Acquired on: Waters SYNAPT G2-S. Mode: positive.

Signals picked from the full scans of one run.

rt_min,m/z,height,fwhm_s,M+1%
0.29,219.931,2.8e2,28,-
0.51,414.273,3.4e2,19,-
0.56,201.888,1.4e3,12,-
0.62,171.150,1.1e3,35,-
0.76,242.015,1.9e3,17,-
0.76,332.095,1.9e3,24,-
0.76,274.091,1.5e3,17,-
0.76,243.098,1.4e3,12,-
0.84,147.077,1.9e3,13,-
0.84,146.028,1.7e3,20,-
0.84,350.144,1.6e3,13,-
0.84,123.056,1.5e3,24,-
0.84,114.092,1.4e3,17,-
0.84,162.077,1.3e3,13,-
0.84,154.062,1.0e3,28,-
0.90,308.086,6.6e2,28,-
0.90,319.134,4.3e2,45,-
0.98,341.106,1.4e3,25,-
0.98,173.961,1.3e3,20,-
0.98,261.988,1.2e3,16,-
0.98,299.933,1.2e3,12,-
0.98,145.967,9.6e2,16,-
0.98,242.983,8.0e2,20,-
0.98,129.972,3.8e2,20,-
1.04,230.081,1.2e3,15,-
1.04,186.991,1.0e3,16,-
1.04,349.139,9.9e2,20,-
1.04,229.098,8.1e2,16,-
1.04,101.977,7.2e2,20,-
1.04,250.093,6.7e2,28,-
1.04,131.951,6.2e2,28,-
1.04,155.951,6.1e2,20,-
1.10,197.006,1.9e3,15,-
1.10,273.976,1.2e3,15,-
1.10,124.992,1.1e3,20,-
1.10,240.085,7.2e2,15,-
1.10,354.130,7.0e2,16,-
1.10,157.014,6.4e2,20,-
1.10,218.988,5.9e2,25,-
1.10,168.981,5.6e2,31,-
1.10,177.959,2.7e2,16,-
1.18,213.124,1.3e3,16,-
1.18,181.097,1.3e3,24,-
1.18,276.070,1.0e3,13,-
1.18,193.930,6.4e2,48,-
1.18,148.062,6.2e2,13,-
1.18,194.960,5.4e2,16,-
1.18,157.967,4.4e2,24,-
1.23,325.054,1.4e3,24,-
1.23,211.108,1.3e3,36,-
1.23,269.111,9.7e2,21,-
1.23,281.075,8.8e2,16,-
1.23,191.037,8.0e2,20,-
1.23,185.067,6.7e2,23,-
1.23,152.057,5.6e2,24,-
1.23,310.101,5.5e2,16,-
1.23,313.083,4.3e2,31,-
1.23,280.093,4.0e2,25,-
1.23,119.090,3.4e2,16,-
1.23,297.056,2.4e2,16,-
1.31,367.063,1.7e3,21,-
1.31,267.077,7.8e2,24,-
1.31,141.959,6.8e2,48,-
1.31,126.972,5.9e2,39,-
1.31,311.123,4.4e2,20,-
1.31,119.017,3.7e2,23,-
1.31,197.902,3.7e2,23,-
1.31,164.930,2.5e2,28,-
1.37,172.039,1.6e3,24,-
1.37,370.051,1.3e3,12,-
1.37,151.061,1.2e3,21,-
1.37,185.042,8.9e2,20,-
1.37,176.068,7.1e2,15,-
1.37,215.972,6.5e2,28,-
1.37,144.993,6.3e2,36,-
1.37,218.929,5.3e2,31,-
1.37,406.095,4.6e2,28,-
1.37,130.967,4.4e2,39,-
1.37,112.957,4.3e2,36,-
1.37,136.922,4.3e2,31,-
1.37,269.162,4.1e2,20,-
1.45,189.043,1.5e3,12,-
1.45,235.049,1.4e3,15,-
1.45,195.077,8.2e2,24,-
1.45,104.071,7.0e2,12,-
1.45,185.093,6.9e2,15,-
1.45,143.002,6.5e2,28,-
1.45,153.912,4.4e2,39,-
1.45,385.119,4.3e2,36,-
1.45,232.985,3.4e2,28,-
1.50,148.040,1.7e3,16,-
1.50,112.076,1.1e3,32,-
1.50,209.040,8.0e2,12,-
1.50,136.049,6.2e2,31,-
1.50,268.911,5.4e2,31,-
1.50,209.940,4.4e2,28,-
1.50,206.997,2.9e2,28,-
1.56,341.048,8.7e2,12,-
1.56,117.936,5.1e2,31,-
1.56,223.908,4.5e2,24,-
1.56,116.976,4.0e2,28,-
1.56,242.011,3.7e2,15,-
1.56,192.949,3.3e2,20,-
1.64,195.913,1.8e3,40,-
1.64,157.077,1.3e3,23,-
1.64,242.047,1.3e3,16,-
1.64,145.050,1.3e3,20,-
1.64,158.060,1.2e3,32,-
1.64,289.090,1.2e3,20,-
1.64,413.266,1.1e3,36,-
1.64,159.066,1.1e3,20,-
1.64,190.933,9.0e2,36,-
1.64,151.922,6.7e2,33,-
1.64,159.957,4.7e2,31,-
1.64,167.918,4.4e2,31,-
1.70,150.092,1.9e3,37,-
1.70,350.087,9.4e2,13,-
1.70,125.987,4.2e2,44,-
1.78,222.076,1.8e3,37,-
1.78,210.075,1.8e3,16,-
1.78,169.061,1.1e3,28,-
1.83,209.092,1.9e3,24,-
1.83,178.123,1.8e3,29,-
1.83,286.071,1.5e3,57,-
1.83,308.152,1.4e3,13,-
1.91,226.069,1.6e3,17,-
1.91,164.108,1.6e3,20,-
1.91,126.055,1.6e3,17,-
1.91,125.072,1.4e3,20,-
1.91,178.087,1.3e3,33,-
1.91,297.093,1.2e3,24,-
1.91,100.077,1.2e3,25,-
1.91,135.044,1.2e3,17,-
1.91,241.118,9.5e2,28,-
1.97,155.070,1.8e3,17,-
1.97,110.072,1.5e3,29,-
1.97,222.113,1.4e3,32,-
2.03,113.987,1.6e3,41,-
2.03,209.044,1.2e3,37,-
2.03,208.133,9.8e2,16,-
2.11,194.081,1.9e3,44,-
2.11,180.102,1.9e3,69,-
2.11,110.061,1.5e3,44,-
2.11,218.081,1.5e3,25,-
2.11,133.065,1.2e3,66,-
2.11,304.121,1.1e3,24,-
2.11,417.137,9.7e2,37,-
2.17,278.104,1.9e3,25,-
2.17,443.189,1.7e3,20,-
2.17,206.082,1.6e3,32,-
2.17,429.171,1.4e3,29,-
2.17,255.121,1.2e3,33,-
2.25,119.086,2.0e3,54,-
2.25,407.129,1.8e3,25,-
2.25,225.124,1.8e3,41,-
2.25,163.076,1.8e3,41,-
2.25,135.081,1.6e3,57,-
2.25,205.122,1.4e3,29,-
2.25,161.097,1.2e3,49,-
2.25,175.112,1.2e3,29,-
2.25,369.115,8.4e2,32,-
2.31,201.164,1.1e3,45,-
2.31,351.142,1.0e3,49,-
2.39,353.157,1.9e3,20,-
2.39,467.188,1.7e3,25,-
2.39,215.126,1.4e3,15,-
2.39,293.100,1.2e3,20,-
2.39,309.168,7.1e2,49,-
2.45,251.089,1.8e3,33,-
2.45,382.118,1.6e3,40,-
2.45,247.096,1.6e3,53,-
2.45,159.080,1.4e3,49,-
2.45,385.110,1.4e3,20,-
2.45,371.131,1.2e3,45,-
2.45,182.058,1.1e3,33,-
2.45,297.130,8.9e2,40,-
2.45,219.101,7.4e2,85,-
2.51,323.108,1.9e3,33,-
2.51,139.076,1.8e3,45,-
2.51,339.105,1.7e3,24,-
2.51,191.143,1.4e3,45,-
2.51,283.152,1.3e3,40,-
2.51,179.107,1.1e3,45,-
2.51,301.075,8.5e2,17,-
2.51,209.154,7.3e2,45,-
2.59,233.119,1.9e3,37,-
2.59,470.204,1.4e3,24,-
2.59,172.977,1.3e3,28,-
2.59,245.117,8.8e2,17,-
2.59,141.019,8.5e2,57,-
2.65,471.219,1.6e3,40,-
2.65,263.090,1.5e3,57,-
2.65,253.141,1.4e3,17,-
2.65,281.136,1.1e3,70,-
2.65,465.171,8.7e2,40,-
2.65,199.148,7.5e2,45,-
2.65,251.163,7.0e2,52,-
2.65,451.159,5.7e2,40,-
2.73,373.147,1.8e3,52,-
2.73,193.122,1.7e3,25,-
2.73,443.186,9.9e2,37,-
2.79,266.103,2.0e3,33,-
2.79,275.162,1.3e3,48,-
2.79,183.102,1.3e3,85,-
2.79,161.133,1.1e3,69,-
2.87,175.076,1.9e3,24,-
2.87,145.066,1.5e3,28,-
2.87,201.956,1.4e3,28,-
2.87,290.101,1.3e3,25,-
2.87,128.063,1.0e3,28,-
2.87,171.117,7.6e2,45,-
2.87,309.181,6.8e2,25,-
2.87,237.149,4.3e2,33,-
2.93,295.151,1.7e3,41,-
2.93,421.146,1.4e3,57,-
2.93,237.111,8.3e2,52,-
2.98,113.987,1.5e3,24,-
2.98,297.113,1.4e3,37,-
2.98,235.095,1.3e3,53,-
3.06,111.081,1.2e3,33,-
3.06,301.116,1.1e3,65,-
3.06,323.148,7.7e2,43,-
3.06,414.270,7.3e2,93,-
3.06,219.175,6.6e2,76,-
3.06,353.158,3.8e2,25,-
3.12,455.225,1.7e3,45,-
3.12,279.122,1.5e3,33,-
3.12,173.133,1.5e3,72,-
3.12,332.152,1.4e3,37,-
3.12,307.152,9.1e2,25,-
3.12,439.121,8.7e2,28,-
3.12,229.119,6.5e2,72,-
3.12,189.164,3.9e2,28,-
3.20,469.168,1.8e3,23,-
3.20,341.176,1.8e3,16,-
3.20,481.218,1.7e3,28,-
3.20,269.150,1.6e3,20,-
3.20,243.121,1.3e3,13,-
3.20,298.165,1.1e3,20,-
3.20,353.121,6.3e2,32,-
3.20,413.142,4.5e2,28,-
3.26,265.143,1.8e3,16,-
3.26,136.932,1.0e3,188,-
3.26,411.164,9.9e2,25,-
3.26,226.085,6.9e2,40,-
3.26,337.163,6.1e2,119,-
3.26,421.112,5.3e2,51,-
3.34,449.135,1.9e3,20,-
3.34,273.168,1.6e3,20,-
3.34,219.139,1.6e3,15,-
3.34,249.148,1.3e3,20,-
3.34,147.118,1.3e3,15,-
3.34,179.065,8.9e2,25,-
3.34,159.957,7.2e2,68,-
3.34,185.132,6.1e2,28,-
3.40,253.104,1.4e3,20,-
3.40,473.196,1.1e3,36,-
3.40,295.095,1.0e3,20,-
3.40,110.010,5.9e2,28,-
3.40,221.154,4.7e2,28,-
3.40,261.148,2.5e2,23,-
3.45,229.141,1.9e3,15,-
3.45,165.092,1.6e3,28,-
3.45,454.207,9.6e2,28,-
3.45,327.106,8.1e2,36,-
3.45,179.917,4.4e2,81,-
3.53,161.060,1.7e3,20,-
3.53,233.154,1.2e3,36,-
3.53,469.177,1.2e3,20,-
3.53,409.182,1.0e3,16,-
3.53,447.194,5.8e2,33,-
3.53,203.068,5.3e2,23,-
3.59,271.152,1.9e3,23,-
3.59,269.136,1.7e3,23,-
3.59,463.236,1.4e3,20,-
3.59,123.117,9.1e2,68,-
3.59,309.168,7.2e2,60,-
3.59,125.097,6.0e2,44,-
3.59,214.919,4.5e2,36,-
3.67,191.107,1.7e3,16,-
3.67,411.199,1.6e3,21,-
3.67,153.128,5.2e2,35,-
3.67,195.137,4.7e2,49,-
3.67,408.135,4.7e2,28,-
3.67,453.174,2.9e2,109,-
3.67,126.092,2.8e2,41,-
3.67,465.135,2.3e2,49,-
3.73,261.111,1.4e3,20,-
3.73,149.061,1.4e3,23,-
3.73,304.156,1.2e3,15,-
3.73,305.137,4.0e2,64,-
3.81,417.210,1.5e3,20,-
3.81,231.101,1.5e3,48,-
3.81,499.118,1.3e3,12,-
3.81,497.125,1.3e3,16,-
3.81,203.107,1.2e3,20,-
3.81,153.056,1.0e3,20,-
3.81,158.962,9.6e2,164,-
3.81,271.095,6.6e2,28,-
3.86,423.162,2.0e3,36,-
3.86,473.198,1.7e3,20,-
3.86,313.163,1.6e3,15,-
3.86,161.097,1.5e3,16,-
3.86,165.055,1.4e3,25,-
3.86,401.142,1.2e3,28,-
3.86,273.112,7.0e2,15,-
3.86,196.913,4.7e2,68,-
3.86,336.182,4.4e2,28,-
3.86,220.112,3.8e2,48,-
3.86,102.014,3.8e2,64,-
3.92,263.089,1.9e3,15,-
3.92,443.154,1.8e3,25,-
3.92,343.138,1.7e3,23,-
3.92,405.114,1.3e3,36,-
3.92,211.131,1.3e3,23,-
3.92,167.107,9.5e2,20,-
3.92,241.068,7.5e2,15,-
3.92,277.142,6.5e2,88,-
3.92,250.115,4.0e2,28,-
4.00,251.126,1.7e3,25,-
4.00,193.122,1.5e3,16,-
4.00,354.227,1.3e3,28,-
4.00,423.126,9.0e2,31,-
4.00,269.911,3.7e2,64,-
4.06,344.248,1.2e3,20,-
4.06,184.885,4.0e2,64,-
4.06,247.893,3.0e2,25,-
4.14,367.135,1.7e3,28,-
4.14,454.207,1.3e3,16,-
4.14,399.164,1.3e3,16,-
4.14,289.103,1.2e3,25,-
4.14,523.252,1.1e3,28,-
4.14,263.127,9.9e2,16,-
4.14,114.972,7.5e2,176,-
4.14,287.094,5.4e2,40,-
4.14,141.039,2.1e2,31,-
4.14,182.962,2.1e2,23,-
4.14,285.881,2.1e2,43,-
4.19,135.118,1.7e3,20,-
4.19,171.101,3.4e2,56,-
4.19,194.929,2.5e2,15,-
4.19,373.182,2.4e2,15,-
4.27,548.271,1.4e3,15,-
4.27,303.085,1.0e3,23,-
4.27,191.933,5.1e2,40,-
4.27,193.133,4.2e2,31,-
4.27,221.155,4.0e2,23,-
4.27,135.993,2.9e2,59,-
4.27,182.077,2.1e2,23,-
4.33,397.146,1.7e3,25,-
4.33,209.940,7.8e2,124,-
4.33,431.130,5.6e2,15,-
4.33,279.159,4.4e2,88,-
4.33,201.888,3.5e2,40,-
4.33,174.129,2.8e2,32,-
4.39,215.128,1.0e3,20,-
4.39,417.209,3.9e2,36,-
4.47,455.185,1.6e3,16,-
4.47,124.007,1.4e3,12,-
4.47,519.219,1.1e3,25,-
4.47,413.142,9.1e2,36,-
4.47,131.951,5.7e2,197,-
4.47,229.157,5.1e2,23,-
4.47,201.164,3.7e2,71,-
4.52,183.117,1.8e3,25,-
4.52,131.086,1.8e3,16,-
4.52,235.097,1.7e3,23,-
4.52,301.162,1.7e3,21,-
4.52,211.113,1.5e3,20,-
4.52,187.112,1.4e3,28,-
4.52,132.082,1.4e3,25,-
4.52,213.128,1.3e3,28,-
4.52,173.096,1.3e3,16,-
4.52,203.071,1.2e3,16,-
4.52,109.102,1.2e3,16,-
4.52,128.063,1.2e3,16,-
4.52,217.086,1.2e3,20,-
4.52,175.112,1.2e3,20,-
4.52,232.997,1.2e3,23,-
4.52,159.080,1.1e3,25,-
4.52,171.117,1.1e3,25,-
4.52,189.127,1.0e3,16,-
4.52,207.137,1.0e3,25,-
4.52,161.097,8.9e2,21,-
4.52,109.065,8.7e2,25,-
4.52,170.061,8.5e2,21,-
4.52,297.077,7.9e2,25,-
4.52,141.070,7.8e2,25,-
4.52,115.055,7.7e2,28,-
4.52,185.132,6.0e2,33,-
4.52,307.152,5.6e2,56,-
4.52,203.143,4.4e2,16,-
4.52,215.107,4.0e2,28,-
4.52,138.970,3.8e2,51,-
4.60,453.210,1.4e3,40,-
4.60,233.153,1.0e3,28,-
4.60,137.060,1.0e3,20,-
4.60,279.094,9.0e2,124,-
4.60,237.934,6.4e2,153,-
4.60,209.928,5.5e2,107,-
